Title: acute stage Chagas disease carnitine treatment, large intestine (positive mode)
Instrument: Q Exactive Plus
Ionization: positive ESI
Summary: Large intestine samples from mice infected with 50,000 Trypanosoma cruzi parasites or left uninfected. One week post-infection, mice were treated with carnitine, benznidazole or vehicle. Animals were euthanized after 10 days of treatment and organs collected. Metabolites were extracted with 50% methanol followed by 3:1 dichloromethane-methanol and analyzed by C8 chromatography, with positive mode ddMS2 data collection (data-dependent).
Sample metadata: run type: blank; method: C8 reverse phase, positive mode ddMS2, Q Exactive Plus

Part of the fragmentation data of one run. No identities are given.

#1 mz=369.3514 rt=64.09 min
strong (>30%): 369.3493 147.1168 81.0703 95.0859
medium (5-30%): 161.1322 109.1012 135.1168 119.0854 69.0703 67.0547 107.0857 105.0699 83.0857 93.0701 64.9779 149.1318 123.1167 121.1012

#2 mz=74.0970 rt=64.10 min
strong (>30%): 74.0969 56.0501
medium (5-30%): 57.0341
weak (<5%): 57.0454 70.0656

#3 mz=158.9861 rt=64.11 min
strong (>30%): 117.9595 97.9915 76.9333 90.9769 58.9611 116.0019
medium (5-30%): 134.0122 94.9438 136.0080 115.0468 56.9654 135.9699 158.9861 117.9976 76.9284 139.0177 106.0412
weak (<5%): 72.0811

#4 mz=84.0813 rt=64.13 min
strong (>30%): 84.0811
medium (5-30%): 56.0501
weak (<5%): 67.0548 55.0549 57.0535 82.0654

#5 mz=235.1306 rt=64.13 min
strong (>30%): 235.1307 56.9654 189.0429
medium (5-30%): 58.9611 64.9779 171.0329 90.9770 99.9873 57.0705 67.0548 170.9976 170.9249 95.0864
weak (<5%): 93.0703 104.9924 72.9602 164.0460

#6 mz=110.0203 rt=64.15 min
strong (>30%): 87.0044 77.9992
medium (5-30%): 69.0453 96.0095
weak (<5%): 110.0200 72.9376 90.9481 68.0499

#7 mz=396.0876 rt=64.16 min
strong (>30%): 336.0656 396.0870 104.9925 216.0242
medium (5-30%): 62.9824 144.0396 172.0344 104.0084 132.9874 286.0891
weak (<5%): 198.0504

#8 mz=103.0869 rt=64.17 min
strong (>30%): 59.0610 56.9654
medium (5-30%): 79.0183 70.0130 58.9614 71.0110
weak (<5%): 68.0121 80.0162 85.0763 88.0234 91.0277 80.0347 60.0449 86.0603 100.0247

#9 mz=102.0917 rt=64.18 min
strong (>30%): 56.9655 79.0183 70.0131
medium (5-30%): 61.0079 88.0232 102.0914
weak (<5%): 84.0808

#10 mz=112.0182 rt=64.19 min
strong (>30%): 89.0022
medium (5-30%): 95.0243 98.0075 79.9970 69.0452 112.0179
weak (<5%): 88.0046 84.0812 70.0655 101.0108 56.9653 68.0079 77.0132 94.0403

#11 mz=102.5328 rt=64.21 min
strong (>30%): 56.9654 70.0131 79.0183
medium (5-30%): 59.0610 61.0077
weak (<5%): 74.0967 88.0235 84.0814

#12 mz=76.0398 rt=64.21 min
strong (>30%): 59.0372 76.0398 58.0658
medium (5-30%): 58.0294
weak (<5%): 56.0502

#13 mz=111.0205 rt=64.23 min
strong (>30%): 88.0046
medium (5-30%): 97.0098 78.9994 56.9655 79.0182 60.0450
weak (<5%): 111.0201 83.0607

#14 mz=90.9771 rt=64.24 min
strong (>30%): 73.0845 65.0392

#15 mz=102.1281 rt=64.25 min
strong (>30%): 56.9654 79.0183 70.0131
medium (5-30%): 102.1279 88.0236 61.0080

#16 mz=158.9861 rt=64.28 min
strong (>30%): 117.9596 97.9915 76.9333 58.9611 116.0019 90.9769
medium (5-30%): 56.9654 115.0468 136.0081 158.9857 134.0125 94.9438 117.9973 76.9283 135.9705 139.0178 106.0415 70.0297

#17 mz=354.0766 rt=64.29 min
strong (>30%): 354.0762 132.9870 244.0783
medium (5-30%): 336.0656 104.9924 62.9823 216.0237 104.0084 146.0187 226.0685
weak (<5%): 172.0338 72.0812 64.9778 318.7873 144.0403 349.9873

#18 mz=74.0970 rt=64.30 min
strong (>30%): 74.0968 56.0501
medium (5-30%): 57.0341
weak (<5%): 57.0453 57.0705

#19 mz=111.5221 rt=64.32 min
strong (>30%): 88.0046 89.0023
medium (5-30%): 97.0097 95.0242 78.9994 98.0074 56.9654 79.9970
weak (<5%): 70.0655 79.0181 69.0452 83.0607 60.0450

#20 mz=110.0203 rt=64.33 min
strong (>30%): 87.0043 77.9992
medium (5-30%): 69.0452 110.0200
weak (<5%): 96.0095 72.9375 90.9480 93.0450 99.0137

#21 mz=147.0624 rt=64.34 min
strong (>30%): 123.9643 64.9278
medium (5-30%): 105.9541 147.0643
weak (<5%): 56.9656 91.0546

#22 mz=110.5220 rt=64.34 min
strong (>30%): 88.0046 87.0044
medium (5-30%): 77.9992 97.0098 78.9994 79.0183 56.9655 69.0452
weak (<5%): 60.0450 83.0609 72.9377

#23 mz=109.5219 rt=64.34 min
strong (>30%): 87.0044 77.9992
medium (5-30%): 69.0453
weak (<5%): 96.0096 72.9376 90.9478 82.0653 98.0138 68.9936 86.0067 68.0499

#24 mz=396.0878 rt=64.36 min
strong (>30%): 336.0656 396.0865 104.9925 216.0239
medium (5-30%): 62.9823 132.9873 104.0087 69.9020 172.0343 144.0396
weak (<5%): 286.0877 268.0792 198.0505 64.9781

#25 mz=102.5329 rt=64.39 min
strong (>30%): 56.9654 70.0131 79.0183
medium (5-30%): 59.0610 61.0079
weak (<5%): 74.0971 84.0811

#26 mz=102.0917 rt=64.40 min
strong (>30%): 56.9655 79.0183 70.0131
medium (5-30%): 61.0079 88.0234 102.0915

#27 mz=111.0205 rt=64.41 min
strong (>30%): 88.0046
medium (5-30%): 97.0097 78.9993 56.9655 60.0450
weak (<5%): 79.0183 111.0204

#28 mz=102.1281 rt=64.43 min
strong (>30%): 56.9654 79.0183 70.0131
medium (5-30%): 102.1280 88.0234 61.0078

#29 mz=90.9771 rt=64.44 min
strong (>30%): 73.0846
medium (5-30%): 55.2856

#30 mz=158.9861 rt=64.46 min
strong (>30%): 117.9595 97.9915 76.9333 58.9611 116.0019 90.9769
medium (5-30%): 136.0081 134.0123 94.9437 56.9654 115.0469 117.9975 135.9702 158.9861 139.0180 76.9284
weak (<5%): 106.0414 118.9671

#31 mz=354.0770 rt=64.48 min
strong (>30%): 354.0761 132.9870 244.0786
medium (5-30%): 336.0650 104.9924 62.9824 216.0238 146.0188 104.0084 226.0683 72.0811 172.0343
weak (<5%): 64.9781 144.0390 97.8615 206.0395 267.9835

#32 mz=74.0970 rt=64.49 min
strong (>30%): 74.0969 56.0502
medium (5-30%): 57.0341
weak (<5%): 57.0454 70.0657 57.0705

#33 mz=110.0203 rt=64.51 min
strong (>30%): 87.0044 77.9992
medium (5-30%): 69.0452
weak (<5%): 110.0201 72.9377 96.0096 90.9480 68.9939 99.0138 93.0450

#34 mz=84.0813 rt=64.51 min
strong (>30%): 84.0811
medium (5-30%): 56.0501
weak (<5%): 67.0548 57.0535 55.0549 82.0654

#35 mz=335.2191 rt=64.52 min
strong (>30%): 335.2183
medium (5-30%): 266.8993 64.9781 271.1576 56.9656 286.0970 82.9599 203.1685 72.0023 61.0047 295.7502

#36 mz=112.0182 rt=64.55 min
strong (>30%): 89.0023
medium (5-30%): 95.0242 98.0075 69.0452 79.9970 112.0180 88.0045
weak (<5%): 70.0656 94.0404 77.0132 56.9653 101.0115 68.0080 84.0811

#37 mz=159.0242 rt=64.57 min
strong (>30%): 117.9595 97.9915 76.9333 58.9611 116.0019 90.9769
medium (5-30%): 136.0080 56.9654 134.0123 135.9700 94.9437 117.9973 115.0468 139.0177 76.9284 159.0241 106.0415 116.0490

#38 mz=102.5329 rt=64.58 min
strong (>30%): 56.9654 79.0182 70.0131
medium (5-30%): 59.0609 61.0079
weak (<5%): 74.0968 82.0222 58.0657

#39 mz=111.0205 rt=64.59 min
strong (>30%): 88.0045
medium (5-30%): 97.0098 78.9993 56.9654 60.0450
weak (<5%): 79.0183 111.0201

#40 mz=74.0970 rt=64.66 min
strong (>30%): 74.0969 56.0501
medium (5-30%): 57.0341
weak (<5%): 57.0454 70.0655 57.0705

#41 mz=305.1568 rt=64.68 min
strong (>30%): 305.1556
medium (5-30%): 64.9780 168.9352 113.0593 236.9218
weak (<5%): 114.0628 56.9653 281.9524 178.0054

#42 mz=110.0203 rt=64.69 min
strong (>30%): 87.0043 77.9992
medium (5-30%): 69.0452
weak (<5%): 96.0095 110.0201 72.9376 90.9481 68.0499 93.0450

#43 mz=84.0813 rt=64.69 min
strong (>30%): 84.0811
medium (5-30%): 56.0501
weak (<5%): 55.0549 67.0548 57.0534 82.0654

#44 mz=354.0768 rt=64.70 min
strong (>30%): 354.0764 132.9871 244.0783
medium (5-30%): 336.0662 104.9925 62.9823 146.0190 216.0239 226.0685 104.0084 172.0343
weak (<5%): 144.0393 72.0811 64.9778 56.9654

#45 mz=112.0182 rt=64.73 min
strong (>30%): 89.0023
medium (5-30%): 95.0243 98.0075 79.9970 69.0453 112.0181
weak (<5%): 88.0045 70.0656 56.9655 95.0606 68.0080 94.0401 84.0811 101.0112

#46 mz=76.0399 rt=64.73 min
strong (>30%): 59.0372 58.0658 76.0398
medium (5-30%): 58.0294

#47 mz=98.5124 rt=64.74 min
strong (>30%): 56.9654
medium (5-30%): 56.0502 70.0657 81.0451 57.0454 82.0657 58.0293 71.0610
weak (<5%): 58.0657 54.0345 82.0290

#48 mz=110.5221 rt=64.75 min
strong (>30%): 88.0045 87.0044
medium (5-30%): 77.9992 97.0098 78.9993 56.9654 69.0453 79.0183
weak (<5%): 60.0450 83.0607 99.0141 96.0097 93.0450

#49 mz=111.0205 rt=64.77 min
strong (>30%): 88.0045
medium (5-30%): 97.0097 78.9994 56.9654 79.0183
weak (<5%): 60.0449 83.0608 111.0203

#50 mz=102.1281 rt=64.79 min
strong (>30%): 56.9654 79.0183 70.0131
medium (5-30%): 102.1279 88.0234 61.0079

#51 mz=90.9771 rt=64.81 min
strong (>30%): 73.0845
medium (5-30%): 65.0391

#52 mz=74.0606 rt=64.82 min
strong (>30%): 74.0605 56.0502 57.0342
medium (5-30%): 57.0454
weak (<5%): 57.0705 69.9030

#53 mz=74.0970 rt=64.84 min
strong (>30%): 74.0969 56.0502
medium (5-30%): 57.0341
weak (<5%): 57.0453 57.0705 70.0655

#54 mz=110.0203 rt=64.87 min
strong (>30%): 87.0044 77.9992
medium (5-30%): 69.0453
weak (<5%): 110.0199 96.0095 72.9375 68.0500 90.9482

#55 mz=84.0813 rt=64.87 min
strong (>30%): 84.0811
medium (5-30%): 56.0502
weak (<5%): 67.0548 55.0549 57.0535 82.0655

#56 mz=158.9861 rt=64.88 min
strong (>30%): 117.9595 97.9915 76.9334 58.9611 90.9769 116.0019
medium (5-30%): 136.0081 134.0125 56.9654 94.9438 135.9700 115.0469 139.0179 76.9285 117.9974 158.9861 157.0281 106.0415

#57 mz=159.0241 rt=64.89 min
strong (>30%): 117.9595 97.9915 76.9334 116.0020 90.9770 58.9611
medium (5-30%): 136.0083 134.0123 56.9654 94.9438 117.9976 115.0470 135.9702 139.0179 76.9285 159.0243 70.0297
weak (<5%): 72.0812

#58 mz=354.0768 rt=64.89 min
strong (>30%): 354.0763 132.9871 244.0788
medium (5-30%): 104.9926 336.0659 216.0243 62.9822 146.0188 226.0686 104.0085
weak (<5%): 72.0811 64.9779 172.0346 206.0394 56.9653

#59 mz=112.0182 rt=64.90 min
strong (>30%): 89.0023
medium (5-30%): 98.0075 95.0242 79.9970 69.0453 112.0183 88.0045 70.0657
weak (<5%): 56.9655 94.0404 84.0811 77.0132 68.0079 101.0111 95.0605

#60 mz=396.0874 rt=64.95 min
strong (>30%): 336.0654 396.0863 216.0239 104.9924
medium (5-30%): 62.9823 104.0085 132.9872 144.0392 172.0337
weak (<5%): 198.0494 268.0797 318.0558 314.0828 154.9688

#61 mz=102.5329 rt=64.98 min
strong (>30%): 56.9654 79.0183 70.0131
weak (<5%): 61.0077 59.0609 74.0968 58.0656 88.0235 60.0812

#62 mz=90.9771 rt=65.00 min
strong (>30%): 73.0847
medium (5-30%): 65.0389

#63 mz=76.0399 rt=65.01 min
strong (>30%): 58.0658 76.0397 59.0372
medium (5-30%): 58.0293
weak (<5%): 56.0502

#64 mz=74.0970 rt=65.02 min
strong (>30%): 74.0969 56.0501
medium (5-30%): 57.0341
weak (<5%): 57.0454 70.0656

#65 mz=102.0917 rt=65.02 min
strong (>30%): 56.9654 79.0183 70.0131
medium (5-30%): 61.0078 88.0233 102.0914
weak (<5%): 72.0810

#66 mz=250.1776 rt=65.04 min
strong (>30%): 250.1807 134.0325 56.9653 136.0614 232.0825
medium (5-30%): 164.9202 140.0013 227.0949 97.9911 64.9778 148.0623 121.1254 245.1068 223.0270 112.1345
weak (<5%): 145.8987 81.9268

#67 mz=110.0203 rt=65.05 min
strong (>30%): 87.0044 77.9992
medium (5-30%): 69.0452
weak (<5%): 72.9376 110.0203 96.0094 90.9480 68.0498 83.0606

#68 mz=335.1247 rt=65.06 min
strong (>30%): 335.1231
medium (5-30%): 266.8987 64.9779 216.9226 56.9655
weak (<5%): 159.1082 57.0704 162.9382 127.9738 260.9630

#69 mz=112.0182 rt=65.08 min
strong (>30%): 89.0023
medium (5-30%): 95.0243 98.0075 79.9969 69.0453 88.0045 112.0180
weak (<5%): 70.0656 56.9654 94.0401 95.0608 84.0811 77.0133 101.0113

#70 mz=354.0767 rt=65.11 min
strong (>30%): 354.0760 132.9871 244.0783
medium (5-30%): 336.0651 104.9926 216.0238 62.9824 69.9042 146.0186 226.0686 172.0342 104.0084
weak (<5%): 64.9779 244.0549 56.9653 72.0812 144.0391 188.0291

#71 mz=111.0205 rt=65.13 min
strong (>30%): 88.0046
medium (5-30%): 97.0098 78.9993 56.9655 60.0451 79.0182
weak (<5%): 111.0203 83.0608

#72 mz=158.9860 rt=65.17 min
strong (>30%): 117.9595 97.9915 76.9333 58.9611 116.0018 90.9769
medium (5-30%): 134.0121 136.0080 56.9654 115.0468 94.9438 117.9974 76.9283 158.9858 135.9701 139.0176 106.0413
weak (<5%): 118.9671

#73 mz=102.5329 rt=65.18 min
strong (>30%): 56.9654 79.0183
medium (5-30%): 70.0130 59.0610 88.0236 61.0078
weak (<5%): 60.0814

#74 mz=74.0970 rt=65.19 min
strong (>30%): 74.0969 56.0501
medium (5-30%): 57.0341
weak (<5%): 57.0454 57.0705 70.0656
